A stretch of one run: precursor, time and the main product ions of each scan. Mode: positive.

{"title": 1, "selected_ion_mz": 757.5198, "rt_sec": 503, "MZ": [117.0906, 175.1352, 186.1246, 233.1758, 244.1663, 273.1906, 365.1371, 505.3378, 563.3882, 679.4626, 746.5124, 755.0430, 755.5455, 757.5207], "rel": [60, 18, 31, 19, 16, 21, 32, 18, 20, 20, 17, 170, 126, 999]}

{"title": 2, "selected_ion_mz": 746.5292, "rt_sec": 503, "MZ": [87.0446, 99.0819, 115.0768, 117.0907, 175.1328, 186.1245, 215.1454, 233.1747, 244.1659, 273.1883, 302.2058, 447.2951, 505.3341, 563.3796], "rel": [223, 351, 265, 999, 902, 689, 731, 411, 639, 412, 240, 370, 286, 230]}

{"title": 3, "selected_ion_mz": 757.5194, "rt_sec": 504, "MZ": [99.0816, 117.0906, 175.1344, 215.1451, 244.1679, 273.1911, 505.3349, 563.3795, 621.4177, 746.5245, 747.0259, 755.0454, 755.5446, 757.5192], "rel": [19, 40, 27, 20, 44, 31, 30, 25, 30, 20, 17, 125, 110, 999]}

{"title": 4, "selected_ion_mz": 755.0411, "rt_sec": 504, "MZ": [117.0909, 157.1209, 175.1329, 215.1421, 233.1726, 244.1664, 273.1888, 331.2296, 447.2985, 505.3371, 563.3710, 621.4102, 711.9610, 755.0453], "rel": [563, 122, 159, 179, 142, 338, 135, 137, 128, 183, 142, 136, 125, 999]}

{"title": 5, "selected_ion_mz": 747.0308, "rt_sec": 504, "MZ": [81.0313, 117.0917, 175.1328, 186.1239, 215.1442, 233.1767, 244.1644, 331.2172, 389.2548, 447.2916, 505.3336, 563.3774, 621.4189, 745.4637], "rel": [281, 999, 580, 351, 439, 247, 439, 228, 227, 262, 377, 325, 276, 231]}

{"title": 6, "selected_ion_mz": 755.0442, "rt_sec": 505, "MZ": [115.0773, 117.0909, 175.1327, 186.1273, 215.1439, 273.1859, 389.2515, 447.2998, 563.3809, 711.9562, 737.4946, 753.0738, 753.4811, 755.0448], "rel": [224, 558, 233, 274, 242, 267, 438, 401, 330, 274, 230, 231, 231, 999]}

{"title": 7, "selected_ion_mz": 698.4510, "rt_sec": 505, "MZ": [87.0449, 117.0903, 134.0935, 175.1297, 200.1154, 229.1456, 258.1613, 291.2202, 313.2066, 695.4366, 695.9263, 695.9758, 696.4745, 698.4538], "rel": [166, 58, 43, 59, 64, 48, 67, 41, 55, 44, 60, 181, 181, 999]}

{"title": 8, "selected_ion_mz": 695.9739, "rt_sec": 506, "MZ": [87.0435, 117.0902, 145.0896, 175.1332, 204.1272, 233.1754, 233.1988, 256.1685, 311.2938, 389.2436, 675.4504, 693.5059, 693.9944, 695.9736], "rel": [999, 150, 128, 122, 97, 106, 95, 97, 133, 118, 168, 295, 144, 742]}

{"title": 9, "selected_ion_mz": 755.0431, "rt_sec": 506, "MZ": [81.0305, 117.0897, 175.1329, 186.1229, 244.1675, 273.1870, 505.3323, 621.4233, 711.9539, 737.5062, 752.4405, 752.5610, 753.4814, 755.0411], "rel": [196, 343, 525, 244, 301, 231, 298, 355, 335, 241, 189, 182, 335, 999]}

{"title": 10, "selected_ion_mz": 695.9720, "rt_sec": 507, "MZ": [81.0316, 87.0431, 175.1295, 203.1310, 229.1422, 233.1759, 311.2862, 316.2105, 476.2967, 675.4383, 693.4456, 693.5029, 694.0046, 695.9735], "rel": [218, 869, 133, 184, 140, 118, 116, 119, 133, 114, 109, 232, 139, 999]}

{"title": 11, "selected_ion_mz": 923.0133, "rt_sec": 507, "MZ": [245.9353, 247.9335, 250.9106, 319.9334, 321.9283, 433.9413, 453.9499, 545.9603, 565.9619, 657.9689, 677.9777, 678.9788, 789.9882, 923.0122], "rel": [73, 173, 66, 71, 120, 85, 99, 86, 181, 80, 412, 62, 535, 999]}

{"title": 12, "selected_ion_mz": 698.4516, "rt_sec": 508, "MZ": [87.0448, 200.1252, 203.1241, 229.1435, 258.1666, 337.1032, 526.2316, 695.4677, 695.5337, 695.9033, 695.9745, 696.4807, 696.6122, 698.4517], "rel": [220, 43, 39, 75, 37, 27, 23, 37, 31, 25, 388, 264, 35, 999]}

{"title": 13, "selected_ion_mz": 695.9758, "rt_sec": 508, "MZ": [87.0446, 90.9772, 117.0901, 145.0982, 179.1461, 200.1191, 229.1441, 337.0783, 675.3566, 675.4605, 692.5276, 693.4453, 693.5143, 695.9752], "rel": [857, 96, 98, 119, 98, 152, 110, 102, 98, 129, 138, 196, 386, 999]}

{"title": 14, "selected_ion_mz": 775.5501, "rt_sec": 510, "MZ": [117.0917, 175.1316, 186.1258, 215.1443, 233.1745, 234.1782, 244.1656, 273.1895, 302.2039, 331.2287, 337.1032, 693.9824, 736.0380, 773.6075], "rel": [999, 604, 379, 202, 269, 142, 262, 263, 158, 148, 190, 415, 224, 150]}

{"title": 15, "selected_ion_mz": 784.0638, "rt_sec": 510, "MZ": [99.0786, 117.0904, 175.1349, 186.1244, 215.1414, 233.1745, 244.1680, 313.2005, 389.2672, 563.3626, 780.5202, 781.5523, 781.5907, 784.0623], "rel": [177, 415, 422, 233, 177, 152, 152, 157, 230, 157, 326, 266, 354, 999]}

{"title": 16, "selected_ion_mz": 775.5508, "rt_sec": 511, "MZ": [99.0820, 101.0935, 117.0900, 118.0918, 175.1327, 186.1255, 215.1447, 233.1727, 273.1980, 337.1053, 693.9898, 736.0492, 772.6077, 773.6119], "rel": [257, 174, 999, 183, 680, 257, 267, 258, 201, 432, 637, 176, 181, 199]}

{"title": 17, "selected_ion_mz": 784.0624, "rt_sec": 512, "MZ": [117.0902, 175.1316, 233.1728, 273.1891, 331.2091, 389.2663, 447.2899, 563.3697, 588.5212, 776.0588, 780.4506, 781.5170, 781.5893, 784.0605], "rel": [503, 393, 212, 220, 220, 159, 165, 167, 145, 140, 219, 190, 349, 999]}

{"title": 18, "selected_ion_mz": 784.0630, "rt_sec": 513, "MZ": [117.0895, 175.1319, 186.1269, 233.1743, 273.1938, 389.2467, 447.2935, 679.4598, 750.5880, 775.5353, 780.4611, 781.5808, 782.5266, 784.0620], "rel": [352, 230, 89, 97, 93, 104, 115, 134, 82, 82, 122, 223, 102, 999]}

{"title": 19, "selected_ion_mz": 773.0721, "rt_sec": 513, "MZ": [81.0298, 99.0788, 117.0906, 175.1324, 186.1237, 215.1452, 233.1774, 244.1673, 273.1853, 331.2231, 447.2943, 621.4164, 679.4613, 737.5024], "rel": [208, 192, 999, 517, 492, 429, 333, 259, 311, 145, 263, 317, 150, 164]}

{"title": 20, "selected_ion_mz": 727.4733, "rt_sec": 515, "MZ": [81.0297, 87.0436, 115.0742, 117.0916, 175.1339, 200.1193, 203.1277, 229.1438, 258.1654, 704.4685, 724.0339, 724.9968, 725.4973, 727.4720], "rel": [45, 158, 29, 43, 30, 56, 50, 28, 54, 31, 30, 364, 350, 999]}

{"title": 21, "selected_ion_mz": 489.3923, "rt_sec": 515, "MZ": [133.1035, 164.0946, 165.0936, 178.8864, 226.1826, 233.1501, 234.1490, 347.1673, 430.4283, 459.2947, 487.3235, 487.3672, 487.4274, 489.3922], "rel": [53, 42, 51, 42, 45, 143, 66, 42, 44, 45, 108, 143, 69, 999]}

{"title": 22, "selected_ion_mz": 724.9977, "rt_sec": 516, "MZ": [81.0313, 87.0433, 117.0919, 175.1346, 203.1320, 229.1450, 337.1031, 685.4347, 704.4782, 704.9700, 722.5183, 723.0063, 723.4915, 724.9962], "rel": [77, 288, 152, 141, 128, 105, 95, 125, 114, 99, 170, 105, 210, 999]}

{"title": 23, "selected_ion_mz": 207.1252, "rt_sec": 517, "MZ": [83.0613, 84.0451, 97.0615, 124.0855, 125.0719, 146.1307, 148.0856, 149.0867, 150.0623, 165.1149, 166.0962, 167.1001, 180.1779, 207.1241], "rel": [176, 45, 26, 54, 30, 25, 347, 36, 39, 956, 212, 44, 25, 999]}

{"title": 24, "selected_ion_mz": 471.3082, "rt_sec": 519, "MZ": [121.0296, 127.1093, 189.0398, 191.0809, 206.1914, 211.9366, 244.0531, 337.0984, 366.8282, 413.3833, 469.1402, 469.3361, 469.3806, 471.3087], "rel": [36, 49, 32, 41, 32, 38, 32, 67, 32, 32, 36, 44, 91, 999]}

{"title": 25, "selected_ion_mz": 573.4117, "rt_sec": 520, "MZ": [117.0907, 261.1134, 283.2561, 295.1878, 317.1701, 318.1728, 319.1806, 337.1070, 403.2256, 570.4069, 570.4535, 571.3966, 571.4482, 573.4160], "rel": [62, 51, 62, 48, 999, 105, 64, 86, 48, 58, 67, 114, 129, 737]}

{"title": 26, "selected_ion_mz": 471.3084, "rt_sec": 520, "MZ": [99.1110, 215.1058, 217.1112, 233.0806, 251.0387, 303.9301, 368.2528, 417.2431, 425.3249, 433.2954, 450.3546, 468.3998, 469.3280, 469.3931], "rel": [277, 638, 294, 294, 369, 260, 227, 235, 218, 243, 252, 403, 999, 369]}

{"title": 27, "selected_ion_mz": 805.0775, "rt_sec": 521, "MZ": [81.0309, 101.0935, 117.0908, 175.1316, 186.1270, 215.1485, 233.1779, 244.1660, 273.1878, 291.2179, 389.2550, 447.2863, 564.3735, 803.5753], "rel": [245, 195, 999, 698, 280, 216, 529, 422, 267, 297, 188, 184, 186, 247]}

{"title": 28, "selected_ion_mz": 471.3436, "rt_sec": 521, "MZ": [144.0755, 215.1064, 216.1082, 233.1477, 254.0917, 270.2445, 293.1773, 300.8640, 339.9554, 399.7078, 451.7725, 469.3192, 469.3966, 471.3411], "rel": [40, 110, 67, 37, 33, 56, 34, 33, 38, 40, 42, 50, 88, 999]}

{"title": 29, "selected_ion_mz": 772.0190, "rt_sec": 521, "MZ": [87.0432, 101.0982, 115.0780, 117.0901, 157.1233, 175.1286, 186.1241, 273.1893, 337.0971, 768.5103, 769.0200, 769.5361, 770.5117, 772.0220], "rel": [270, 130, 143, 218, 197, 243, 218, 218, 147, 211, 187, 293, 431, 999]}

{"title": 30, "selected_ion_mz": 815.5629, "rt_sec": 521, "MZ": [117.0919, 175.1324, 186.1191, 233.1738, 244.1679, 563.3887, 804.5663, 805.0723, 805.5772, 811.5380, 812.5560, 813.0829, 813.5825, 815.5624], "rel": [55, 46, 63, 48, 34, 27, 29, 31, 27, 25, 32, 239, 303, 999]}

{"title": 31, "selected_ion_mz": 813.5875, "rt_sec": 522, "MZ": [87.0444, 115.0761, 117.0904, 175.1331, 337.1017, 497.3262, 498.3206, 563.3810, 621.4204, 809.6169, 810.5884, 811.5444, 811.6142, 813.5959], "rel": [126, 120, 327, 223, 253, 208, 131, 183, 122, 136, 259, 144, 137, 999]}

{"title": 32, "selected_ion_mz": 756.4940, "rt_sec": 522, "MZ": [87.0437, 115.0768, 175.1352, 200.1198, 233.1769, 287.1802, 337.1036, 338.1012, 503.2956, 711.9556, 752.5549, 754.0231, 754.5309, 756.4939], "rel": [265, 46, 69, 51, 51, 63, 289, 42, 44, 74, 42, 248, 224, 999]}

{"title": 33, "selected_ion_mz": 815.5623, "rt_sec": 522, "MZ": [99.0802, 117.0919, 175.1323, 337.1033, 355.0271, 371.2433, 389.2681, 563.3741, 621.4217, 727.4241, 812.5558, 813.0850, 813.5891, 815.5625], "rel": [48, 41, 62, 23, 49, 31, 22, 30, 21, 23, 22, 190, 258, 999]}

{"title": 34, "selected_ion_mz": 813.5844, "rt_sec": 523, "MZ": [99.0812, 117.0913, 157.1193, 175.1321, 186.1254, 313.1933, 355.0319, 447.2989, 497.3204, 737.5141, 805.0772, 810.5892, 811.6066, 813.5909], "rel": [186, 644, 113, 364, 161, 104, 360, 159, 154, 151, 162, 169, 120, 999]}

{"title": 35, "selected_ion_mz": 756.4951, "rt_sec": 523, "MZ": [87.0442, 88.0483, 117.0899, 200.1221, 203.1249, 229.1436, 258.1632, 337.1036, 338.1090, 711.9517, 733.4907, 754.0165, 754.5210, 756.4910], "rel": [266, 58, 73, 62, 48, 54, 45, 183, 90, 84, 62, 290, 261, 999]}

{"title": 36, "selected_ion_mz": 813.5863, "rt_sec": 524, "MZ": [99.0808, 117.0916, 157.1206, 175.1348, 233.1769, 389.2538, 447.2924, 505.3359, 563.3754, 621.4194, 680.4685, 811.1204, 811.5468, 813.5849], "rel": [185, 530, 153, 241, 347, 187, 206, 278, 251, 136, 154, 149, 157, 999]}

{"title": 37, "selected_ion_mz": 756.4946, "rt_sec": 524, "MZ": [87.0445, 101.0997, 203.1240, 287.1846, 337.1029, 338.1107, 711.9579, 733.4853, 733.9874, 734.4887, 754.0164, 754.5175, 754.8459, 756.4955], "rel": [155, 27, 24, 27, 105, 41, 37, 31, 48, 24, 278, 329, 30, 999]}

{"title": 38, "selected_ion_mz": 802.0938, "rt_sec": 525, "MZ": [101.0944, 117.0911, 157.1235, 175.1329, 186.1261, 215.1456, 233.1741, 244.1669, 273.1885, 302.2073, 389.2530, 447.2968, 563.3779, 621.4211], "rel": [271, 999, 199, 640, 409, 509, 453, 600, 383, 359, 340, 299, 297, 282]}

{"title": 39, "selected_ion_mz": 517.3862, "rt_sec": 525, "MZ": [124.0791, 150.1232, 195.1375, 233.1142, 234.1175, 235.1319, 236.1349, 261.1383, 345.8570, 444.7932, 501.3740, 514.4415, 515.3504, 517.3905], "rel": [25, 23, 58, 360, 181, 208, 50, 31, 24, 23, 23, 33, 220, 999]}

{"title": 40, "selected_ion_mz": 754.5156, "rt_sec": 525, "MZ": [87.0445, 88.0469, 117.0926, 200.1207, 203.1283, 337.1036, 711.9598, 751.5234, 751.8337, 752.0400, 752.1732, 752.5217, 752.5734, 754.5165], "rel": [999, 140, 293, 245, 173, 491, 330, 415, 249, 208, 161, 290, 209, 953]}

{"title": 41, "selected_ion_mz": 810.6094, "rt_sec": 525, "MZ": [99.0818, 101.0953, 117.0898, 175.1338, 233.1713, 273.1904, 389.2525, 447.2944, 505.3315, 563.3819, 621.4201, 679.4547, 737.4876, 810.6001], "rel": [459, 389, 823, 803, 687, 446, 538, 999, 779, 815, 672, 490, 371, 648]}

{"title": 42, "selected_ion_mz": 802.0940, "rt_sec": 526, "MZ": [99.0810, 117.0906, 175.1330, 186.1246, 215.1460, 233.1763, 244.1672, 273.1884, 302.2066, 389.2524, 447.2933, 505.3373, 563.3739, 621.4167], "rel": [383, 999, 874, 688, 532, 587, 559, 545, 422, 489, 571, 427, 360, 445]}

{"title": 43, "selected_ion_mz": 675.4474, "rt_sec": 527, "MZ": [81.0302, 89.0591, 99.0820, 157.1246, 175.1287, 186.1251, 206.1378, 337.1016, 365.1362, 366.1411, 672.4568, 672.9686, 673.4760, 675.4482], "rel": [82, 110, 218, 89, 168, 75, 100, 306, 779, 138, 78, 285, 333, 999]}

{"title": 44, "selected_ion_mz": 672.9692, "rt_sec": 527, "MZ": [99.0813, 157.1210, 235.1617, 264.1784, 337.1059, 430.3025, 652.4338, 669.4179, 669.9367, 670.4745, 670.5725, 670.9752, 671.4597, 672.9692], "rel": [254, 216, 319, 268, 209, 199, 196, 271, 354, 371, 203, 258, 519, 999]}

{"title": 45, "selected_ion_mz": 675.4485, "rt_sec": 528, "MZ": [81.0324, 99.0811, 117.0921, 157.1253, 268.1777, 298.2156, 337.1052, 365.1359, 366.1372, 652.4510, 672.3863, 672.9694, 673.4870, 675.4508], "rel": [109, 53, 57, 93, 44, 56, 225, 553, 87, 53, 43, 138, 209, 999]}

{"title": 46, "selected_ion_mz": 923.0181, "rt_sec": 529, "MZ": [229.9225, 245.9360, 247.9311, 250.9137, 321.9294, 341.9364, 453.9502, 565.9619, 657.9657, 677.9754, 678.9728, 789.9896, 790.9938, 923.0126], "rel": [52, 107, 159, 59, 162, 55, 119, 212, 59, 465, 69, 543, 118, 999]}

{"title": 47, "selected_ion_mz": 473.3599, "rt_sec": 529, "MZ": [78.0065, 83.0872, 84.0804, 137.0083, 155.0318, 191.0699, 191.1057, 213.0051, 244.1570, 301.9592, 347.2401, 429.3943, 471.3264, 473.3564], "rel": [68, 81, 75, 63, 60, 65, 151, 75, 78, 60, 96, 65, 851, 999]}

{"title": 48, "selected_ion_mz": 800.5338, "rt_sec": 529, "MZ": [87.0450, 101.0957, 115.0765, 117.0902, 175.1317, 186.1248, 233.1734, 273.1855, 389.2515, 447.2936, 505.3335, 798.0610, 798.5558, 800.5385], "rel": [211, 199, 199, 572, 280, 212, 212, 267, 267, 248, 199, 249, 289, 999]}

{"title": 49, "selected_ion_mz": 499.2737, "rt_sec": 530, "MZ": [81.0684, 93.0703, 95.0489, 135.9745, 245.1293, 251.0474, 415.2332, 467.2693, 496.4116, 496.5723, 497.2880, 497.3348, 497.3797, 499.2743], "rel": [147, 89, 76, 76, 104, 91, 99, 91, 129, 94, 157, 167, 183, 999]}

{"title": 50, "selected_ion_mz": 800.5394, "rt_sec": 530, "MZ": [87.0447, 99.0808, 117.0895, 157.1196, 175.1349, 186.1231, 233.1733, 273.1869, 505.3318, 679.4606, 737.5099, 798.0612, 798.5681, 800.5386], "rel": [159, 240, 439, 273, 224, 191, 210, 185, 170, 226, 163, 230, 266, 999]}

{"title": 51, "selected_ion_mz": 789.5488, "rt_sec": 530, "MZ": [87.0449, 99.0786, 115.0746, 117.0902, 175.1321, 233.1744, 337.1035, 785.5172, 786.0182, 786.5212, 787.0375, 787.5549, 787.6080, 789.5517], "rel": [631, 248, 403, 451, 546, 364, 250, 677, 999, 679, 385, 258, 184, 245]}

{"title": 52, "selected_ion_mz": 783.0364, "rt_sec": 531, "MZ": [87.0431, 117.0924, 145.0875, 157.1224, 175.1303, 233.1726, 762.5269, 763.0208, 763.5142, 779.5274, 780.5248, 780.5571, 781.0598, 783.0422], "rel": [692, 194, 145, 114, 134, 110, 189, 113, 146, 119, 202, 218, 344, 999]}

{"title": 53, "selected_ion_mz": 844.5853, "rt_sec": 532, "MZ": [87.0421, 117.0921, 175.1313, 245.9389, 365.1401, 389.2489, 737.5154, 807.9121, 808.0010, 809.0070, 841.5855, 842.0988, 842.6079, 844.5804], "rel": [54, 84, 37, 55, 77, 31, 32, 33, 389, 35, 39, 111, 177, 999]}

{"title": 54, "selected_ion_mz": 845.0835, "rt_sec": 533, "MZ": [117.0902, 175.1346, 186.1261, 233.1755, 291.2170, 447.3009, 563.3701, 808.0009, 841.2356, 841.5809, 842.1083, 842.6074, 843.1051, 845.0870], "rel": [40, 34, 48, 43, 26, 26, 42, 260, 29, 44, 202, 190, 87, 999]}

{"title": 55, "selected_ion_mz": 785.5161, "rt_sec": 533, "MZ": [81.0311, 87.0437, 101.0937, 203.1273, 229.1445, 533.3246, 762.5156, 763.0146, 763.5228, 782.9401, 783.0401, 783.4730, 783.5374, 785.5150], "rel": [35, 180, 23, 26, 30, 29, 85, 48, 32, 27, 313, 32, 270, 999]}

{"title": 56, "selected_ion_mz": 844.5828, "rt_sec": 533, "MZ": [117.0916, 175.1331, 186.1246, 331.2146, 505.3372, 563.3842, 675.9827, 795.5351, 808.0007, 840.8912, 841.5906, 842.1018, 842.6069, 844.5844], "rel": [49, 44, 32, 20, 41, 18, 40, 21, 145, 19, 35, 140, 159, 999]}

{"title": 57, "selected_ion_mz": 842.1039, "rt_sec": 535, "MZ": [99.0808, 117.0903, 157.1210, 175.1348, 244.1655, 389.2640, 447.2938, 505.3341, 563.3721, 621.4168, 679.4626, 737.5007, 834.0925, 842.1047], "rel": [109, 139, 81, 165, 95, 97, 165, 145, 137, 166, 130, 105, 92, 999]}

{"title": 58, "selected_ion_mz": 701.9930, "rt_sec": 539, "MZ": [99.0796, 117.0918, 157.1187, 235.1605, 365.1375, 698.4506, 698.5605, 698.9611, 699.4387, 699.5316, 699.5945, 699.9818, 700.4609, 701.9844], "rel": [403, 335, 367, 435, 445, 362, 463, 385, 586, 376, 367, 518, 348, 999]}

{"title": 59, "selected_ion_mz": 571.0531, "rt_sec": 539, "MZ": [282.2821, 283.2806, 284.2881, 300.3129, 309.3257, 310.3116, 311.3153, 312.3195, 313.3194, 328.3403, 567.5767, 568.5705, 569.4586, 571.0540], "rel": [551, 999, 740, 336, 176, 532, 934, 903, 240, 259, 781, 566, 243, 458]}

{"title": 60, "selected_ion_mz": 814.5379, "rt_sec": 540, "MZ": [81.0298, 87.0447, 99.0794, 117.0940, 175.1316, 258.1663, 262.2002, 337.1039, 649.4202, 792.0433, 811.6125, 812.0571, 812.5628, 814.5363], "rel": [45, 213, 38, 55, 55, 37, 36, 45, 43, 61, 48, 329, 329, 999]}

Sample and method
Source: Homo sapiens
Instrument: maXis
Material: feces
Title: Danone fermentation study
MassIVE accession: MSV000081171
